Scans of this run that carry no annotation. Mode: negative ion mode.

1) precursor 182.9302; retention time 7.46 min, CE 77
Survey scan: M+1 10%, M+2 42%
productMz = [182.930,61.988,45.994]
RelativeIntensity = [1707,10000,330]

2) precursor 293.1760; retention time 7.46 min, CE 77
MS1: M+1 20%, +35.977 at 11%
productMz = [276.168,236.105,231.877,221.155,220.147,58.907]
RelativeIntensity = [914,5620,836,10000,3640,883]

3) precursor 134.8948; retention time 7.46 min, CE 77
productMz = [134.895,99.926,86.083]
RelativeIntensity = [10000,1378,226]

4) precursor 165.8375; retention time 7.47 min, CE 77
productMz = [165.838,104.966,103.354,83.373,59.206,48.654,41.327]
RelativeIntensity = [10000,847,891,908,901,971,948]

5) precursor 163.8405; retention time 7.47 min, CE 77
productMz = [163.840,100.878,43.015]
RelativeIntensity = [10000,988,869]

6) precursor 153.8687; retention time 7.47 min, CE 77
productMz = [153.869,112.264,87.107,66.267,61.506,49.844]
RelativeIntensity = [10000,641,730,645,626,620]

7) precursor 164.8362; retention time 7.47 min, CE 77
productMz = [164.837,148.420,61.989,51.427,48.035]
RelativeIntensity = [10000,1033,974,927,1028]

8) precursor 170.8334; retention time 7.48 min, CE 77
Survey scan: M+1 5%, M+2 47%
productMz = [170.834,122.181]
RelativeIntensity = [10000,116]

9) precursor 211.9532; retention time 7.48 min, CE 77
productMz = [63.993,61.988]
RelativeIntensity = [371,10000]

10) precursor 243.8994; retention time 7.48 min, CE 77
productMz = [197.907,112.647,109.230,73.162,61.989,50.413]
RelativeIntensity = [1310,793,705,652,10000,832]

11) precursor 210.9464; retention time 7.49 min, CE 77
productMz = [210.950,62.986,61.988]
RelativeIntensity = [1348,279,10000]

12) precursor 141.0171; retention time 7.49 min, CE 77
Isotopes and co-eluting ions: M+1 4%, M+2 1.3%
productMz = [59.014]
RelativeIntensity = [10000]

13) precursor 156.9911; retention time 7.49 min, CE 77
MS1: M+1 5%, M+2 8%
productMz = [149.754,61.988,59.939,59.014]
RelativeIntensity = [354,695,456,10000]

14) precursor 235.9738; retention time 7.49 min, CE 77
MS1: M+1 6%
productMz = [205.103,133.873,61.089,59.014]
RelativeIntensity = [547,555,566,10000]

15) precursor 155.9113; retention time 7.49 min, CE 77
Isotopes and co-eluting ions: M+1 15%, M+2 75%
productMz = [155.911,61.988,58.059]
RelativeIntensity = [4124,10000,681]

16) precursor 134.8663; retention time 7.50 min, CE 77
productMz = [134.866,99.926,64.020]
RelativeIntensity = [10000,1547,224]

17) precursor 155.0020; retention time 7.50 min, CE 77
productMz = [130.925,110.945,86.541,42.598]
RelativeIntensity = [10000,8073,9318,9280]

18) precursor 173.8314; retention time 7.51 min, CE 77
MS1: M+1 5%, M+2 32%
productMz = [173.831,136.862,125.280,116.589,106.978,74.728,63.156,44.365,42.097]
RelativeIntensity = [10000,2910,2145,2089,1962,2233,2590,2219,2783]

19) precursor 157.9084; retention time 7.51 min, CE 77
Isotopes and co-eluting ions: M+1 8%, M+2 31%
productMz = [157.908,141.052,61.988]
RelativeIntensity = [3015,1825,10000]

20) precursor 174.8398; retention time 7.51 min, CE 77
productMz = [87.370,76.628,70.901,59.014]
RelativeIntensity = [5457,5178,5160,10000]

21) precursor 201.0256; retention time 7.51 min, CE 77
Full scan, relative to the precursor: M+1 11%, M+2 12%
productMz = [201.025,157.036,59.014]
RelativeIntensity = [587,582,10000]

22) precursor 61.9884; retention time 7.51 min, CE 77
productMz = [61.988,45.993]
RelativeIntensity = [10000,795]

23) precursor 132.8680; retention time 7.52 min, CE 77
productMz = [132.868,85.527,59.367,53.292]
RelativeIntensity = [10000,209,215,208]

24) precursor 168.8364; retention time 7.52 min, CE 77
productMz = [168.836]
RelativeIntensity = [10000]

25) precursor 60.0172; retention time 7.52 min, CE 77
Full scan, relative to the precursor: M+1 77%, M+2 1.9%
productMz = [60.017]
RelativeIntensity = [10000]

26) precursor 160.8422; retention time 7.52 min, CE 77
productMz = [160.842,79.854,58.252,45.480]
RelativeIntensity = [10000,748,650,739]

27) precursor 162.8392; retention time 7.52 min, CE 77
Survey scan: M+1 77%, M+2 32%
productMz = [162.839,68.736,62.735,61.989,53.974,44.824]
RelativeIntensity = [10000,848,1096,2246,927,976]

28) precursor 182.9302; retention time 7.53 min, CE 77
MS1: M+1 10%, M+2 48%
productMz = [118.713]
RelativeIntensity = [10000]

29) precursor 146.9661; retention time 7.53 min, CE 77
productMz = [80.551,61.988,45.993,41.897]
RelativeIntensity = [115,10000,299,110]

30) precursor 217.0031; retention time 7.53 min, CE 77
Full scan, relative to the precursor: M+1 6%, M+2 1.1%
productMz = [217.003,174.993,132.982,59.014]
RelativeIntensity = [1108,3047,123,10000]

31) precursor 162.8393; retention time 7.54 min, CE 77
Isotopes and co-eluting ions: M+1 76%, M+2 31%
productMz = [132.505,97.776,81.968,56.420,52.958,51.331,47.318,43.667]
RelativeIntensity = [10000,7480,7070,7153,6602,7046,7446,7520]

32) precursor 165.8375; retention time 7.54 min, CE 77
productMz = [165.838,143.023,114.949,87.998,87.916]
RelativeIntensity = [10000,7061,6699,8071,7520]

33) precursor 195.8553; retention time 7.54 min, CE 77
productMz = [120.807,108.213,61.988,60.285,56.349,53.541]
RelativeIntensity = [293,316,10000,282,298,352]

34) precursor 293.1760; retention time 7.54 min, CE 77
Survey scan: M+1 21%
productMz = [236.105,235.856,221.155,220.148,101.141,63.967]
RelativeIntensity = [4988,820,10000,5039,954,977]

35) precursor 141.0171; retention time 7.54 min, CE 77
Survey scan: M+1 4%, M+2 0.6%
productMz = [59.014]
RelativeIntensity = [10000]

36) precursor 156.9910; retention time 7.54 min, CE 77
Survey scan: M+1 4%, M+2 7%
productMz = [135.016,117.138,92.499,59.014,49.428,48.859,40.635]
RelativeIntensity = [253,279,266,10000,287,293,308]

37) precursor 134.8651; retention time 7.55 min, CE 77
productMz = [134.865,132.084,50.922]
RelativeIntensity = [10000,282,230]

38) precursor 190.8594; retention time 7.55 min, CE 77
productMz = [77.671,73.389,48.539]
RelativeIntensity = [9976,9717,10000]

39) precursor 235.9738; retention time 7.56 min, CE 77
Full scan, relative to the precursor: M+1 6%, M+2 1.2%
productMz = [127.798,124.603,117.102,97.038,67.212,59.014,57.520]
RelativeIntensity = [432,498,497,454,512,10000,461]

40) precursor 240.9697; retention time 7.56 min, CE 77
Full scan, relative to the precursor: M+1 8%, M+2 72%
productMz = [106.670,91.491,60.549,59.014,57.197]
RelativeIntensity = [942,918,980,10000,954]

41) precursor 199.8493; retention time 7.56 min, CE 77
productMz = [144.961,132.155,95.074,87.939,61.988]
RelativeIntensity = [6938,6919,7061,6968,10000]

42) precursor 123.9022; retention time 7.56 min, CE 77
productMz = [123.902,61.374,50.922,44.272,40.822]
RelativeIntensity = [10000,742,704,744,738]

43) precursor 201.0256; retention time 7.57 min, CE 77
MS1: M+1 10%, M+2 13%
productMz = [201.025,159.016,157.036,59.014]
RelativeIntensity = [910,174,646,10000]

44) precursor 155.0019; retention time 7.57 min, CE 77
productMz = [142.966,99.047,77.112]
RelativeIntensity = [10000,9765,8790]

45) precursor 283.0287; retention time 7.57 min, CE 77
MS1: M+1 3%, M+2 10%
productMz = [201.026,127.911,103.015,59.014]
RelativeIntensity = [4412,1652,2004,10000]

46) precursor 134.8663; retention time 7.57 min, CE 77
productMz = [134.866,131.706,97.664,70.140]
RelativeIntensity = [10000,319,328,344]

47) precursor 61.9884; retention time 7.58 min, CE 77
productMz = [61.988,45.994]
RelativeIntensity = [10000,659]

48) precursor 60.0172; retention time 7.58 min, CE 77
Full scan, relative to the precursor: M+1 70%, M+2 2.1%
productMz = [60.017]
RelativeIntensity = [10000]

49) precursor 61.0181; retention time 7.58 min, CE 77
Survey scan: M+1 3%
productMz = [61.018]
RelativeIntensity = [10000]

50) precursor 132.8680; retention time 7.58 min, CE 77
productMz = [132.868,123.069,121.181,98.427,62.036,50.648]
RelativeIntensity = [10000,367,339,300,305,316]

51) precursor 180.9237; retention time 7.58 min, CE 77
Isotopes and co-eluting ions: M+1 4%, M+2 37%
productMz = [180.923,128.990,106.183,83.025,50.444]
RelativeIntensity = [1642,1115,994,10000,937]

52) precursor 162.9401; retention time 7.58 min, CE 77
productMz = [89.535,85.750,61.988,58.271,43.224]
RelativeIntensity = [1571,1584,10000,1869,1840]

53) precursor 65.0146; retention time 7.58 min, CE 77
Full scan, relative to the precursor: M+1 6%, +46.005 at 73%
productMz = [65.015,41.242]
RelativeIntensity = [10000,629]

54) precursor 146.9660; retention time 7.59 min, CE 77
productMz = [146.966,61.988,45.994]
RelativeIntensity = [106,10000,378]

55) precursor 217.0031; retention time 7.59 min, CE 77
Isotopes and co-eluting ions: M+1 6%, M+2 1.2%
productMz = [217.003,174.993,132.982,59.014]
RelativeIntensity = [763,2876,153,10000]

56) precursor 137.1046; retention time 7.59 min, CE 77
productMz = [137.105,93.034,67.030,44.922,40.994]
RelativeIntensity = [10000,1682,1776,1705,1626]

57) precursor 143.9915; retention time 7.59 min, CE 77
productMz = [138.109,103.658,99.267,68.129,61.988,60.183,54.321,40.479]
RelativeIntensity = [1027,948,903,880,10000,972,889,883]

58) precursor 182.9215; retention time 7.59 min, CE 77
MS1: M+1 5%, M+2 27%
productMz = [118.397,83.025,81.713,71.963,71.838,69.741,66.751,63.411,47.828]
RelativeIntensity = [1104,10000,1170,1246,1146,1262,1254,1093,1082]

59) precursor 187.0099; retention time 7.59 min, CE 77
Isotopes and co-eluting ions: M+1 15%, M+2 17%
productMz = [163.955,159.015,151.074,59.014,51.939,44.998]
RelativeIntensity = [4382,10000,4299,6968,4429,4363]

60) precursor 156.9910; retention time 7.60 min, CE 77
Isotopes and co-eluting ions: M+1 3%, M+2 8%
productMz = [112.923,59.014,53.059,52.457,51.599]
RelativeIntensity = [251,10000,215,225,229]

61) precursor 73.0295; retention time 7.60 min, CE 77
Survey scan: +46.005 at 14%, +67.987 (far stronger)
productMz = [73.030,60.932]
RelativeIntensity = [10000,883]

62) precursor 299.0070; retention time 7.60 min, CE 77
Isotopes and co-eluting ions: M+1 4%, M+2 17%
productMz = [282.488,267.502,252.497,217.002,98.495,87.000,71.799,70.219,59.014]
RelativeIntensity = [2678,2300,2625,4265,2150,2423,2371,2334,10000]

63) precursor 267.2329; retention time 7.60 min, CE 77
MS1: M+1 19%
productMz = [267.235,249.727,243.279,101.909,83.881]
RelativeIntensity = [10000,3875,3540,3713,3777]

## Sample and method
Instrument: Thermo Orbitrap Exploris 240
Run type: blank
Sample: material: Bacterial cells
Project: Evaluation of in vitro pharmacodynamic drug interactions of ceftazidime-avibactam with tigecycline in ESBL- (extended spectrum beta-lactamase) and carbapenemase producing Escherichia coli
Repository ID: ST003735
